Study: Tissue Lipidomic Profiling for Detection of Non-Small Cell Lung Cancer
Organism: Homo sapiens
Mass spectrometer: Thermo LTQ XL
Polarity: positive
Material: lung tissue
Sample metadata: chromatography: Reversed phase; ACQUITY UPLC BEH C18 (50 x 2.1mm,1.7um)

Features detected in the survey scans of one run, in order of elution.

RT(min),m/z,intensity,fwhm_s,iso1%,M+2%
12.98,668.595,3.6e7,13,49,12
13.00,620.597,4.8e7,15,44,10
13.00,602.587,2.6e7,15,47,10
13.06,642.579,1.4e7,13,49,11
13.08,813.685,8.0e8,17,50,14
13.10,835.666,6.7e7,14,51,15
13.12,816.693,2.2e7,17,17,-
13.12,664.587,1.5e7,15,47,-
13.25,868.678,1.9e7,9,61,15
13.29,384.347,2.6e7,17,25,4
13.29,842.663,1.6e7,7,56,18
13.31,810.682,2.2e8,6,54,17
13.31,832.663,6.3e7,6,54,17
13.31,792.671,5.6e7,6,49,15
13.31,338.342,5.6e7,17,24,3
13.31,902.699,1.5e7,6,62,-
13.31,630.618,1.3e7,7,51,-
13.33,800.616,4.6e7,6,51,14
13.33,121.123,2.3e7,15,-,-
13.33,808.621,1.8e7,6,49,-
13.33,894.694,1.6e7,7,53,26
13.35,774.600,6.3e7,7,46,13
13.37,784.666,1.9e8,6,53,15
13.37,766.655,5.1e7,6,49,14
13.37,806.647,3.0e7,6,52,13
13.37,824.615,2.7e7,5,56,-
13.37,837.680,2.3e7,6,58,-
13.37,622.613,1.3e7,6,50,11
13.39,815.701,9.6e8,7,52,15
13.39,826.630,1.3e7,7,51,-
13.41,872.636,8.6e7,6,54,15
13.41,690.603,4.1e7,6,50,13
13.41,876.683,1.6e7,6,58,-
13.41,596.597,1.4e7,6,42,10
13.42,789.685,5.3e8,6,51,14
13.42,832.240,6.3e7,5,77,62
13.44,827.700,3.5e8,5,54,17
13.44,846.621,3.0e8,6,52,16
13.44,648.628,8.6e7,6,48,13
13.44,634.613,5.4e7,5,46,13
13.44,841.715,3.8e7,5,55,15
13.44,666.639,3.4e7,5,47,12
13.44,616.602,2.8e7,5,48,13
13.46,859.725,2.2e7,5,50,18
13.46,898.651,1.9e7,6,60,18
13.50,801.685,1.7e9,7,47,13
13.50,184.073,2.7e7,13,6,-
13.50,823.665,1.7e7,8,55,15
13.50,608.597,1.5e7,6,48,-
13.52,833.710,1.6e8,7,52,16
13.52,878.699,9.9e7,6,56,16
13.54,776.652,3.6e7,6,52,15
13.54,828.684,2.1e7,5,67,22
13.56,634.613,5.6e7,5,43,11
13.56,616.602,2.8e7,5,43,-
13.56,656.595,1.6e7,6,46,11
13.58,852.683,5.8e7,6,59,-
13.58,619.527,5.3e7,5,41,8
13.58,614.572,1.7e7,5,41,9
13.58,579.535,1.4e7,5,36,7
13.58,904.715,1.3e7,6,65,20
13.60,831.694,9.6e7,7,56,-
13.60,834.637,4.1e7,5,54,16
13.60,663.453,3.2e7,12,44,11
13.60,605.550,1.5e7,6,40,11
13.60,341.305,1.4e7,6,23,-
13.62,645.543,9.4e7,6,47,10
13.62,640.587,9.3e7,6,44,11
13.62,854.699,5.8e7,7,58,16
13.62,758.606,5.1e7,7,47,13
13.62,661.516,2.2e7,5,40,12
13.64,808.621,3.7e7,5,51,-
13.64,784.621,2.8e7,7,51,16
13.64,632.634,2.5e7,5,-,-
13.64,732.590,1.6e7,6,49,14
13.66,820.663,3.3e7,5,57,-
13.66,121.123,3.2e7,21,-,-
13.66,122.081,1.3e7,10,-,-
13.67,1136.803,1.0e8,6,69,26
13.67,798.681,6.7e7,6,51,15
13.67,830.710,2.5e7,6,-,-
13.67,780.670,1.7e7,6,51,-
13.67,606.618,1.6e7,6,49,-
13.69,844.678,3.5e7,5,55,16
13.71,841.715,4.6e8,5,54,16
13.71,670.610,7.1e7,5,43,12
13.71,803.699,6.1e7,5,53,15
13.71,870.693,2.8e7,6,60,18
13.71,860.637,1.5e7,5,-,-
13.71,264.268,1.4e7,6,20,-
13.71,686.584,1.4e7,5,-,-
13.73,648.629,1.2e9,5,46,12
13.73,630.618,6.9e8,5,47,12
13.73,818.663,1.3e7,5,60,-
13.77,184.073,6.0e7,8,6,-
13.77,974.749,2.0e7,6,61,21
13.79,815.700,4.1e9,7,50,14
13.79,622.613,1.6e8,6,44,10
13.79,604.602,8.9e7,6,45,10
13.79,674.644,1.7e7,7,46,-
